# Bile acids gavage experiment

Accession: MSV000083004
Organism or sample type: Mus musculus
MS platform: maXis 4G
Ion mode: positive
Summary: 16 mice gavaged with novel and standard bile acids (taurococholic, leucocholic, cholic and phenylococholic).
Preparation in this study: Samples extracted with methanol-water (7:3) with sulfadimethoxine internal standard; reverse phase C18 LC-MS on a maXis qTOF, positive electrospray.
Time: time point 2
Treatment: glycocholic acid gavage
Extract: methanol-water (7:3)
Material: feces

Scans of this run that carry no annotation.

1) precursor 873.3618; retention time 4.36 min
<pre>
603.229 / 8
465.195 / 15
464.197 / 26
463.184 / 100
442.265 / 8
441.201 / 12
434.170 / 24
433.168 / 60
426.212 / 8
326.233 / 8
293.150 / 8
265.153 / 17
229.155 / 14
215.140 / 8
213.159 / 9
206.096 / 8
185.168 / 13
177.055 / 18
</pre>

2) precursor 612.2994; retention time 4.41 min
<pre>
612.302 / 100
609.283 / 1
424.203 / 1
351.151 / 2
327.178 / 1
323.162 / 4
263.140 / 5
261.153 / 2
256.135 / 1
250.143 / 1
239.168 / 2
220.131 / 1
210.077 / 9
181.048 / 1
180.108 / 3
177.056 / 3
120.083 / 3
116.077 / 3
</pre>

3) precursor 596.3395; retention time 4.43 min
<pre>
594.333 / 20
593.331 / 23
471.260 / 1
470.258 / 8
469.253 / 21
468.247 / 19
346.178 / 5
345.175 / 36
344.171 / 100
343.164 / 38
325.151 / 1
285.158 / 2
271.142 / 2
</pre>

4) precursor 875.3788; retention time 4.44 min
<pre>
875.381 / 100
873.424 / 3
595.342 / 2
594.344 / 3
593.325 / 8
591.310 / 3
524.282 / 3
471.270 / 2
463.179 / 6
447.262 / 2
294.187 / 2
267.168 / 3
265.156 / 4
213.132 / 2
180.103 / 2
177.054 / 3
167.076 / 5
137.063 / 3
</pre>

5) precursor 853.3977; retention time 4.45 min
<pre>
853.401 / 24
618.251 / 33
617.246 / 95
593.319 / 16
589.242 / 33
588.241 / 46
587.234 / 98
559.229 / 19
463.177 / 28
440.185 / 21
439.185 / 65
422.151 / 16
390.273 / 16
389.265 / 17
372.257 / 30
371.249 / 23
323.090 / 100
315.130 / 18
</pre>

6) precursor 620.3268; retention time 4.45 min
<pre>
539.999 / 100
475.994 / 42
472.276 / 29
454.270 / 32
365.146 / 24
364.182 / 26
313.176 / 23
278.196 / 29
277.189 / 50
263.136 / 24
250.106 / 82
235.106 / 55
213.089 / 43
207.115 / 65
206.119 / 80
173.101 / 23
137.082 / 23
136.081 / 24
</pre>

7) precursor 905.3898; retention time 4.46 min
<pre>
905.395 / 100
903.371 / 5
665.489 / 1
594.360 / 1
593.336 / 5
591.314 / 2
552.411 / 1
512.287 / 1
484.263 / 1
482.219 / 2
463.192 / 1
461.185 / 1
441.205 / 1
303.168 / 2
261.165 / 1
213.163 / 1
180.106 / 1
115.089 / 1
</pre>

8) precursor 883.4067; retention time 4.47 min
<pre>
883.410 / 8
619.253 / 7
618.254 / 30
617.249 / 100
616.243 / 3
615.232 / 6
593.342 / 3
589.250 / 17
494.199 / 4
493.195 / 9
440.191 / 6
439.184 / 17
422.158 / 7
324.091 / 6
323.090 / 38
315.131 / 8
267.171 / 9
250.143 / 5
</pre>

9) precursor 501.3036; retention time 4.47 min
<pre>
274.162 / 11
273.160 / 49
246.168 / 18
245.165 / 100
229.156 / 11
228.044 / 5
218.175 / 11
217.171 / 66
180.104 / 5
171.113 / 3
134.099 / 17
132.084 / 17
120.082 / 5
116.074 / 16
105.074 / 3
99.106 / 4
98.102 / 25
86.101 / 4
</pre>

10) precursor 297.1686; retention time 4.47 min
<pre>
286.165 / 22
285.159 / 100
283.143 / 30
271.142 / 19
270.137 / 21
269.127 / 24
225.136 / 32
211.125 / 52
180.100 / 20
166.087 / 24
164.074 / 56
136.081 / 47
126.096 / 49
125.087 / 33
124.079 / 60
110.064 / 52
107.053 / 19
96.084 / 22
</pre>

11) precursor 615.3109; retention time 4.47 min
<pre>
615.311 / 56
613.299 / 59
492.240 / 37
491.236 / 32
490.230 / 66
446.237 / 11
367.156 / 23
366.149 / 48
365.146 / 100
325.150 / 23
321.157 / 11
315.167 / 14
313.151 / 26
281.163 / 12
207.114 / 11
202.086 / 30
190.087 / 13
136.079 / 14
</pre>

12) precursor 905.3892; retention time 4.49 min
<pre>
905.395 / 100
903.389 / 11
617.251 / 3
593.330 / 8
591.316 / 6
574.246 / 4
482.222 / 4
478.205 / 4
477.203 / 10
467.228 / 4
448.186 / 3
447.178 / 4
387.073 / 4
303.171 / 3
229.156 / 4
209.081 / 4
180.105 / 6
177.058 / 4
</pre>

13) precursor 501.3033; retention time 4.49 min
<pre>
343.170 / 5
274.164 / 9
273.159 / 29
246.164 / 11
245.164 / 100
229.160 / 6
218.173 / 13
217.170 / 52
213.165 / 5
181.103 / 7
180.105 / 9
138.063 / 5
137.099 / 5
134.099 / 18
132.084 / 17
116.075 / 28
110.074 / 5
98.102 / 28
</pre>

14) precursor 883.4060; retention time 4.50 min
<pre>
812.414 / 10
704.377 / 11
671.281 / 10
619.266 / 10
618.254 / 41
617.247 / 100
615.225 / 10
589.246 / 16
494.202 / 11
493.190 / 11
478.195 / 15
477.200 / 52
463.177 / 13
447.204 / 10
439.189 / 26
403.231 / 14
323.090 / 54
315.133 / 26
</pre>

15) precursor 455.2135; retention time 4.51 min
<pre>
338.094 / 2
327.142 / 1
321.088 / 1
320.086 / 3
280.177 / 1
279.170 / 3
179.061 / 1
178.060 / 11
177.056 / 100
169.104 / 1
149.063 / 5
147.034 / 1
146.061 / 1
146.035 / 3
145.031 / 51
118.040 / 1
117.037 / 6
103.129 / 1
</pre>

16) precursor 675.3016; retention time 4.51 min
<pre>
675.308 / 5
673.267 / 17
528.098 / 3
523.279 / 3
470.263 / 11
385.122 / 8
384.134 / 14
383.126 / 100
305.187 / 10
261.166 / 4
244.124 / 4
235.142 / 4
213.125 / 4
180.103 / 89
180.075 / 7
177.059 / 5
168.107 / 3
137.057 / 3
</pre>

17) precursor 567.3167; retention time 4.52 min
<pre>
567.316 / 82
565.368 / 28
564.369 / 13
312.178 / 28
311.173 / 100
261.125 / 15
244.132 / 10
234.149 / 45
233.169 / 13
225.161 / 10
216.139 / 9
191.084 / 12
188.142 / 10
180.105 / 15
131.051 / 13
120.085 / 13
116.076 / 13
86.102 / 17
</pre>

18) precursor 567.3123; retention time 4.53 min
<pre>
567.321 / 60
565.369 / 13
565.324 / 15
350.153 / 11
339.169 / 13
322.161 / 22
312.179 / 13
311.175 / 100
261.126 / 12
259.106 / 12
234.146 / 13
225.160 / 13
216.138 / 11
191.083 / 13
180.103 / 9
177.058 / 13
137.062 / 13
120.086 / 13
</pre>

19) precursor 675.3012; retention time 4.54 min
<pre>
673.273 / 8
673.225 / 11
592.254 / 7
470.266 / 14
385.130 / 17
384.142 / 10
383.126 / 100
345.186 / 8
325.088 / 7
313.085 / 8
310.133 / 7
303.165 / 10
277.219 / 7
204.108 / 8
181.105 / 23
180.103 / 76
166.089 / 7
120.086 / 17
</pre>

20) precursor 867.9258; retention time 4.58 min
<pre>
867.934 / 15
865.397 / 9
721.356 / 8
678.348 / 20
563.318 / 24
451.236 / 17
450.234 / 97
393.212 / 27
385.209 / 9
295.145 / 16
294.143 / 100
285.156 / 7
228.134 / 20
223.105 / 33
171.117 / 7
166.087 / 23
157.100 / 7
120.085 / 11
</pre>

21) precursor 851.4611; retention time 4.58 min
<pre>
851.457 / 31
849.392 / 11
807.999 / 10
720.360 / 11
607.310 / 8
579.282 / 8
536.245 / 8
439.189 / 8
414.278 / 15
413.272 / 100
411.208 / 12
292.126 / 8
283.185 / 9
282.181 / 27
274.114 / 7
245.185 / 14
177.055 / 15
169.098 / 9
</pre>

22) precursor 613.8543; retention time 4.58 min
<pre>
612.327 / 8
612.298 / 9
611.335 / 8
571.395 / 11
528.262 / 8
458.308 / 18
429.192 / 26
386.158 / 9
365.148 / 8
345.221 / 24
319.171 / 9
317.113 / 8
316.113 / 100
246.080 / 10
245.078 / 48
232.135 / 26
217.082 / 18
180.106 / 17
</pre>

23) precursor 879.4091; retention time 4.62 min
<pre>
879.413 / 33
616.234 / 14
615.234 / 33
588.244 / 8
587.234 / 14
469.352 / 7
440.184 / 10
439.183 / 33
411.195 / 21
392.224 / 14
385.160 / 8
369.091 / 10
361.190 / 7
325.150 / 10
323.090 / 13
180.104 / 12
177.056 / 100
137.066 / 7
</pre>

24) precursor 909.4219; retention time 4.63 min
<pre>
909.424 / 100
643.247 / 5
554.255 / 9
501.308 / 5
491.247 / 6
463.246 / 5
462.263 / 5
450.256 / 6
387.134 / 7
353.239 / 6
303.169 / 7
273.173 / 5
263.130 / 5
214.158 / 4
213.159 / 6
180.099 / 9
126.056 / 7
116.074 / 5
</pre>

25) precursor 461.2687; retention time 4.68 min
<pre>
461.269 / 43
390.250 / 24
389.251 / 100
328.096 / 6
305.103 / 7
303.092 / 6
181.058 / 6
174.127 / 7
157.103 / 11
148.070 / 7
145.111 / 8
145.025 / 8
144.106 / 24
136.078 / 10
130.051 / 13
124.078 / 7
121.105 / 8
119.089 / 7
</pre>

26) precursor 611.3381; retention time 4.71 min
<pre>
609.338 / 5
563.221 / 13
547.210 / 5
545.206 / 8
527.199 / 7
468.248 / 14
450.240 / 6
447.244 / 7
393.207 / 5
304.177 / 7
303.170 / 25
275.178 / 6
213.124 / 5
181.107 / 11
180.102 / 100
177.057 / 8
164.077 / 6
147.049 / 5
</pre>

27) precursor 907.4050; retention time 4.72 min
<pre>
907.411 / 100
905.397 / 6
641.248 / 8
538.288 / 3
516.200 / 3
436.125 / 3
371.253 / 3
315.193 / 2
303.171 / 3
283.091 / 2
229.152 / 3
213.136 / 3
211.149 / 2
180.100 / 3
179.074 / 2
177.056 / 5
171.114 / 2
120.086 / 3
</pre>

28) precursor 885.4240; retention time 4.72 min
<pre>
885.420 / 21
621.260 / 7
620.263 / 45
619.263 / 88
465.194 / 6
424.174 / 7
423.186 / 4
411.255 / 5
354.101 / 8
353.101 / 33
351.078 / 6
293.145 / 8
269.176 / 5
268.168 / 8
267.171 / 100
251.152 / 5
250.146 / 19
181.091 / 5
</pre>

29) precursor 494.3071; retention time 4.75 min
<pre>
369.139 / 26
330.204 / 34
314.177 / 21
313.181 / 37
312.196 / 79
287.163 / 36
258.190 / 22
245.154 / 29
204.066 / 68
180.105 / 100
177.055 / 20
166.088 / 17
160.074 / 16
151.114 / 17
146.064 / 42
136.081 / 24
134.064 / 35
95.091 / 23
</pre>

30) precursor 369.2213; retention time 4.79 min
<pre>
369.219 / 80
353.188 / 19
261.159 / 23
225.160 / 20
216.196 / 100
209.119 / 18
205.076 / 20
202.214 / 23
185.132 / 29
183.116 / 20
173.136 / 20
161.136 / 23
157.099 / 22
147.120 / 24
145.103 / 34
133.107 / 19
131.087 / 29
119.090 / 42
</pre>

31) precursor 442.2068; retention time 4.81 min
<pre>
440.189 / 6
439.184 / 12
423.273 / 7
422.160 / 10
371.258 / 8
351.087 / 23
325.108 / 10
308.068 / 22
267.175 / 8
265.156 / 12
251.145 / 7
250.143 / 12
248.127 / 6
179.145 / 8
179.076 / 7
177.056 / 30
137.062 / 100
135.082 / 6
</pre>

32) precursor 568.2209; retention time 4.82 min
<pre>
565.364 / 16
563.219 / 15
545.205 / 57
528.201 / 20
527.196 / 92
509.181 / 27
491.173 / 14
466.256 / 15
465.248 / 36
448.241 / 14
447.242 / 100
445.220 / 34
430.233 / 23
429.230 / 50
411.219 / 62
355.265 / 36
235.101 / 14
120.085 / 14
</pre>

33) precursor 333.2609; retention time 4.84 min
<pre>
331.078 / 43
331.047 / 11
317.057 / 10
316.055 / 45
315.049 / 100
315.017 / 10
286.050 / 13
271.061 / 12
270.055 / 26
258.051 / 20
135.119 / 11
121.105 / 10
117.076 / 9
109.106 / 11
105.075 / 10
95.092 / 32
93.073 / 12
91.059 / 22
</pre>

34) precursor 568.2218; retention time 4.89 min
<pre>
565.367 / 12
546.202 / 22
545.207 / 33
529.200 / 22
528.196 / 61
527.196 / 100
509.185 / 20
491.175 / 20
465.248 / 33
463.230 / 12
448.241 / 14
447.241 / 76
429.226 / 55
412.222 / 28
411.219 / 68
393.209 / 21
373.274 / 15
355.259 / 51
</pre>

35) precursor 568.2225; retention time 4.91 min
<pre>
546.213 / 15
545.203 / 33
543.196 / 18
529.199 / 22
528.196 / 28
527.196 / 100
509.189 / 27
471.309 / 16
466.260 / 18
465.254 / 24
448.247 / 18
447.240 / 73
429.230 / 67
412.220 / 25
411.221 / 61
393.215 / 24
356.276 / 13
355.263 / 34
</pre>

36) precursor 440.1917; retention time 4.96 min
<pre>
438.277 / 7
437.300 / 5
431.246 / 5
371.253 / 4
351.086 / 9
325.108 / 4
315.198 / 3
303.237 / 4
291.139 / 5
265.146 / 4
203.145 / 4
178.056 / 7
177.055 / 100
149.060 / 4
145.030 / 29
135.119 / 5
119.087 / 4
117.036 / 5
</pre>

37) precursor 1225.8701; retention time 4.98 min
<pre>
820.579 / 3
819.574 / 16
818.571 / 53
817.568 / 100
799.553 / 1
410.293 / 3
409.289 / 12
392.283 / 7
391.279 / 25
374.273 / 9
373.269 / 30
356.262 / 2
355.258 / 8
</pre>

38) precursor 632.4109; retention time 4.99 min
<pre>
632.418 / 36
629.294 / 7
483.258 / 7
465.247 / 13
447.245 / 9
432.276 / 11
431.272 / 42
417.242 / 5
374.272 / 6
373.272 / 66
356.266 / 33
355.261 / 100
341.212 / 6
338.261 / 6
337.258 / 9
325.199 / 5
307.146 / 6
159.117 / 13
</pre>

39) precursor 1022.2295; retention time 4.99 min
<pre>
819.594 / 4
818.582 / 21
817.578 / 40
613.280 / 1
533.325 / 1
512.274 / 1
411.297 / 1
410.298 / 5
409.294 / 19
393.287 / 2
392.287 / 15
391.281 / 63
375.279 / 4
374.276 / 29
373.271 / 100
356.264 / 9
355.261 / 33
337.255 / 2
</pre>

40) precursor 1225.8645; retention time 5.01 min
<pre>
820.590 / 2
819.589 / 15
818.583 / 54
817.580 / 100
816.568 / 1
815.560 / 2
800.580 / 3
799.568 / 8
410.295 / 4
409.291 / 19
407.276 / 4
392.286 / 9
391.282 / 35
375.277 / 2
374.276 / 13
373.272 / 55
356.264 / 4
355.261 / 15
</pre>

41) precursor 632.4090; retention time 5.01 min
<pre>
632.411 / 12
483.257 / 5
465.255 / 11
463.244 / 6
447.239 / 7
432.273 / 17
431.275 / 39
391.290 / 6
374.279 / 17
373.271 / 68
356.267 / 24
355.262 / 100
353.243 / 5
337.249 / 12
313.207 / 5
311.223 / 7
225.106 / 5
147.114 / 5
</pre>

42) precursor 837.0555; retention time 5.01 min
<pre>
633.416 / 2
632.912 / 2
632.411 / 4
512.272 / 2
472.303 / 1
449.285 / 5
433.281 / 2
432.279 / 19
431.274 / 100
430.261 / 2
429.261 / 8
427.320 / 3
426.319 / 10
391.283 / 3
374.276 / 4
373.272 / 14
356.265 / 2
355.262 / 7
</pre>

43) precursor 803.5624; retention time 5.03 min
<pre>
512.270 / 4
412.304 / 3
396.297 / 2
395.289 / 10
377.271 / 9
374.275 / 2
373.273 / 9
361.262 / 2
360.259 / 14
359.256 / 59
356.268 / 3
355.260 / 11
343.249 / 3
342.248 / 20
341.246 / 100
324.239 / 2
323.234 / 6
281.229 / 2
</pre>

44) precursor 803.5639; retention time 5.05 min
<pre>
397.298 / 4
396.295 / 3
395.288 / 15
391.278 / 3
378.277 / 5
377.276 / 11
373.272 / 17
361.266 / 4
360.258 / 14
359.258 / 67
356.266 / 5
355.259 / 20
343.246 / 3
342.250 / 22
341.246 / 100
337.254 / 2
323.235 / 5
281.224 / 3
</pre>

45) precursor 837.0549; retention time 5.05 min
<pre>
837.057 / 2
633.416 / 2
632.914 / 5
632.411 / 5
449.285 / 4
433.278 / 1
432.278 / 18
431.274 / 100
429.259 / 3
427.319 / 1
426.319 / 5
392.285 / 1
391.283 / 3
374.275 / 5
373.272 / 15
356.268 / 1
355.261 / 7
</pre>

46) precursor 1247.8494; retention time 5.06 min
<pre>
841.571 / 3
840.561 / 11
839.563 / 27
838.555 / 4
837.544 / 9
837.064 / 3
836.561 / 2
632.414 / 1
449.283 / 2
447.265 / 3
433.278 / 3
432.279 / 23
431.275 / 100
430.262 / 4
429.262 / 7
391.282 / 1
373.268 / 3
355.262 / 2
</pre>

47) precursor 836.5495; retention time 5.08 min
<pre>
836.539 / 9
449.282 / 2
448.272 / 8
447.271 / 36
432.277 / 11
431.273 / 58
430.263 / 27
429.260 / 100
426.316 / 3
425.307 / 5
424.305 / 8
391.281 / 3
390.272 / 2
389.268 / 4
374.271 / 3
373.271 / 9
355.259 / 4
353.245 / 5
</pre>

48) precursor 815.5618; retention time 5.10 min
<pre>
408.290 / 5
407.276 / 22
391.282 / 11
390.272 / 15
389.266 / 53
374.276 / 20
373.273 / 100
372.263 / 13
371.255 / 37
356.263 / 18
355.263 / 86
354.248 / 26
353.246 / 71
337.250 / 8
336.242 / 5
335.237 / 17
271.168 / 10
245.152 / 7
</pre>

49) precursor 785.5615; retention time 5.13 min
<pre>
656.183 / 2
512.267 / 2
389.253 / 2
380.298 / 24
379.294 / 100
373.271 / 2
362.286 / 14
361.282 / 56
355.265 / 3
351.232 / 2
345.164 / 2
344.260 / 9
321.171 / 2
290.211 / 4
273.186 / 5
245.193 / 4
231.172 / 2
213.156 / 3
</pre>

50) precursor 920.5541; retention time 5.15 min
<pre>
871.479 / 2
515.292 / 3
514.275 / 6
513.365 / 1
513.277 / 27
512.273 / 100
510.267 / 1
492.230 / 1
490.352 / 1
431.277 / 2
391.283 / 1
380.295 / 2
379.298 / 2
365.313 / 2
361.280 / 2
355.259 / 3
303.169 / 1
118.087 / 2
</pre>

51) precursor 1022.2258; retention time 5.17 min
<pre>
820.593 / 2
819.589 / 10
818.584 / 33
817.581 / 60
800.575 / 1
799.571 / 2
393.289 / 4
392.285 / 26
391.282 / 100
375.278 / 2
374.276 / 11
373.272 / 49
356.265 / 3
355.260 / 10
</pre>

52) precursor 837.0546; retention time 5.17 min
<pre>
633.916 / 1
633.414 / 3
632.914 / 8
632.412 / 10
449.285 / 3
433.280 / 1
432.278 / 18
431.274 / 100
429.260 / 1
427.323 / 2
426.319 / 7
391.282 / 3
374.275 / 1
373.272 / 4
355.262 / 1
</pre>

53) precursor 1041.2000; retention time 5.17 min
<pre>
861.546 / 7
839.571 / 4
838.554 / 8
838.059 / 15
837.560 / 36
837.063 / 63
836.556 / 61
817.576 / 5
634.916 / 4
633.916 / 12
633.413 / 39
633.324 / 6
632.914 / 90
632.410 / 100
391.283 / 27
374.275 / 4
373.271 / 10
355.259 / 5
</pre>

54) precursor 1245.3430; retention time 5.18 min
<pre>
1041.205 / 6
841.569 / 8
840.564 / 31
839.564 / 100
838.551 / 13
838.067 / 15
837.556 / 57
837.059 / 62
836.557 / 70
818.584 / 5
817.582 / 10
632.911 / 11
632.411 / 8
432.281 / 6
431.275 / 27
427.324 / 6
426.320 / 20
391.285 / 6
</pre>

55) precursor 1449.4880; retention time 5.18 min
<pre>
1042.210 / 12
1041.709 / 34
1041.208 / 31
1040.702 / 32
841.574 / 8
840.566 / 32
839.563 / 71
839.071 / 13
838.554 / 7
838.064 / 23
837.565 / 45
837.059 / 96
836.557 / 100
834.601 / 5
818.584 / 19
817.579 / 37
426.321 / 13
391.287 / 5
</pre>

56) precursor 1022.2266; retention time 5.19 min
<pre>
820.591 / 3
819.586 / 11
818.586 / 27
817.581 / 51
799.564 / 2
618.238 / 4
616.224 / 2
614.288 / 2
613.282 / 4
533.325 / 2
393.291 / 3
392.286 / 28
391.283 / 100
375.282 / 2
374.275 / 12
373.271 / 50
356.266 / 3
355.260 / 12
</pre>

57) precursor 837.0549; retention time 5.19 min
<pre>
633.916 / 2
633.415 / 5
632.913 / 11
632.411 / 15
449.285 / 2
433.281 / 1
432.278 / 19
431.275 / 100
430.263 / 1
429.259 / 6
427.322 / 2
426.320 / 5
392.285 / 1
391.283 / 4
374.275 / 1
373.272 / 4
355.261 / 1
</pre>

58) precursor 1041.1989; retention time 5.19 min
<pre>
861.540 / 8
838.564 / 5
838.070 / 11
837.558 / 37
837.053 / 52
836.556 / 58
817.578 / 9
634.416 / 5
633.917 / 10
633.416 / 43
633.319 / 11
632.915 / 76
632.410 / 100
618.235 / 6
432.273 / 5
391.283 / 30
373.272 / 18
355.257 / 10
</pre>

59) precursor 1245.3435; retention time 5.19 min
<pre>
841.566 / 9
840.569 / 48
839.564 / 100
838.554 / 21
838.062 / 8
837.556 / 43
837.059 / 39
836.557 / 33
818.582 / 9
817.579 / 17
432.280 / 7
431.276 / 35
429.261 / 15
426.317 / 28
392.285 / 9
391.285 / 15
374.273 / 5
373.267 / 5
</pre>

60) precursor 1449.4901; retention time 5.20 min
<pre>
1195.595 / 9
1044.482 / 9
1043.494 / 11
1042.497 / 25
1042.190 / 15
1041.701 / 18
1041.633 / 9
1041.225 / 12
841.563 / 10
840.552 / 33
839.559 / 100
837.599 / 10
837.064 / 35
818.599 / 17
817.582 / 19
431.274 / 11
427.328 / 12
391.284 / 10
</pre>

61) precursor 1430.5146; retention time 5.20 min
<pre>
1225.901 / 5
839.569 / 7
819.579 / 22
818.583 / 66
817.584 / 100
817.491 / 7
814.569 / 5
618.248 / 7
431.265 / 7
392.289 / 5
391.280 / 24
373.271 / 5
</pre>

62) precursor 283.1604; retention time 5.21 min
<pre>
271.122 / 27
269.106 / 27
233.132 / 38
224.126 / 99
215.119 / 100
213.163 / 26
206.115 / 77
197.114 / 44
191.113 / 26
188.101 / 23
181.093 / 26
173.132 / 27
161.137 / 23
145.103 / 22
131.090 / 31
109.106 / 29
107.091 / 58
95.092 / 26
</pre>

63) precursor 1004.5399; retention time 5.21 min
<pre>
618.238 / 4
597.255 / 4
596.251 / 10
516.301 / 7
514.290 / 5
500.291 / 9
499.290 / 34
498.288 / 100
482.276 / 6
481.278 / 19
480.276 / 65
478.255 / 12
463.269 / 19
462.263 / 71
460.252 / 8
431.279 / 6
391.286 / 10
373.270 / 5
</pre>

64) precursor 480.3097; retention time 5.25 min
<pre>
353.243 / 18
335.235 / 40
319.232 / 16
317.226 / 18
289.190 / 53
253.156 / 15
245.163 / 35
227.143 / 23
209.133 / 14
197.135 / 14
188.143 / 37
185.131 / 15
176.109 / 100
159.119 / 19
158.099 / 39
132.081 / 16
130.069 / 18
120.085 / 15
</pre>

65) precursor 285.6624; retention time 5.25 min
<pre>
269.107 / 42
233.129 / 23
224.126 / 100
215.119 / 81
206.118 / 49
201.165 / 20
197.107 / 22
196.096 / 28
193.042 / 19
161.134 / 24
159.119 / 37
157.103 / 21
147.120 / 21
145.103 / 23
131.089 / 23
121.106 / 19
109.105 / 26
95.089 / 24
</pre>

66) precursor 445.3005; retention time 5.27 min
<pre>
445.303 / 100
429.227 / 13
428.249 / 8
427.250 / 33
373.266 / 5
355.265 / 5
355.194 / 5
257.103 / 5
185.092 / 7
175.117 / 10
173.131 / 6
170.103 / 7
163.116 / 7
159.117 / 11
153.101 / 13
147.109 / 6
135.119 / 5
105.074 / 10
</pre>

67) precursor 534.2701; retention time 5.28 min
<pre>
532.366 / 8
532.331 / 12
531.344 / 18
511.255 / 9
484.264 / 8
483.265 / 61
481.249 / 8
466.259 / 23
465.254 / 99
465.202 / 8
448.251 / 23
447.242 / 100
431.259 / 9
430.235 / 10
429.228 / 18
258.111 / 9
157.105 / 10
130.071 / 9
</pre>

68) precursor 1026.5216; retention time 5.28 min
<pre>
619.231 / 11
618.237 / 31
614.281 / 7
597.252 / 6
544.255 / 5
539.263 / 6
538.280 / 23
522.272 / 13
521.270 / 15
520.269 / 100
505.286 / 5
498.285 / 6
431.299 / 5
409.228 / 5
405.266 / 8
387.261 / 6
373.281 / 6
355.265 / 9
</pre>

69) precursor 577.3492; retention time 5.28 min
<pre>
577.355 / 100
575.338 / 9
538.250 / 10
536.237 / 8
511.251 / 7
506.341 / 7
505.333 / 35
483.260 / 15
465.252 / 12
448.241 / 7
447.249 / 14
413.258 / 9
337.241 / 6
289.199 / 7
241.088 / 7
199.152 / 11
177.057 / 9
107.094 / 5
</pre>

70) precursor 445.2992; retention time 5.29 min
<pre>
445.303 / 100
429.222 / 18
428.240 / 17
427.239 / 37
275.205 / 10
271.204 / 12
215.149 / 10
213.162 / 18
183.117 / 11
181.097 / 10
177.056 / 13
161.134 / 15
153.103 / 15
151.119 / 10
145.029 / 16
133.100 / 24
119.090 / 12
110.098 / 10
</pre>

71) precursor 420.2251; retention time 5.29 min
<pre>
296.148 / 20
295.144 / 100
280.121 / 4
236.129 / 3
235.125 / 7
235.097 / 4
213.061 / 3
183.118 / 4
181.121 / 3
180.101 / 16
167.093 / 7
166.089 / 33
164.073 / 3
132.082 / 3
131.090 / 3
130.068 / 20
121.092 / 3
109.104 / 4
</pre>

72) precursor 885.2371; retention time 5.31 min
<pre>
885.245 / 100
666.360 / 4
579.146 / 6
462.278 / 4
446.296 / 3
431.278 / 3
411.239 / 3
391.292 / 5
373.271 / 7
357.271 / 4
356.262 / 3
355.265 / 7
345.092 / 4
343.080 / 4
295.135 / 3
229.152 / 4
178.061 / 5
177.053 / 12
</pre>

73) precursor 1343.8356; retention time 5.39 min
<pre>
842.572 / 2
841.570 / 13
840.567 / 49
839.564 / 100
431.275 / 3
</pre>

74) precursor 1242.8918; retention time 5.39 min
<pre>
855.527 / 6
840.568 / 5
839.564 / 34
837.550 / 5
836.612 / 7
835.610 / 25
834.607 / 50
819.586 / 14
818.584 / 50
817.581 / 100
632.913 / 5
632.409 / 8
431.275 / 21
427.322 / 23
426.320 / 89
374.276 / 5
373.272 / 18
355.260 / 6
</pre>
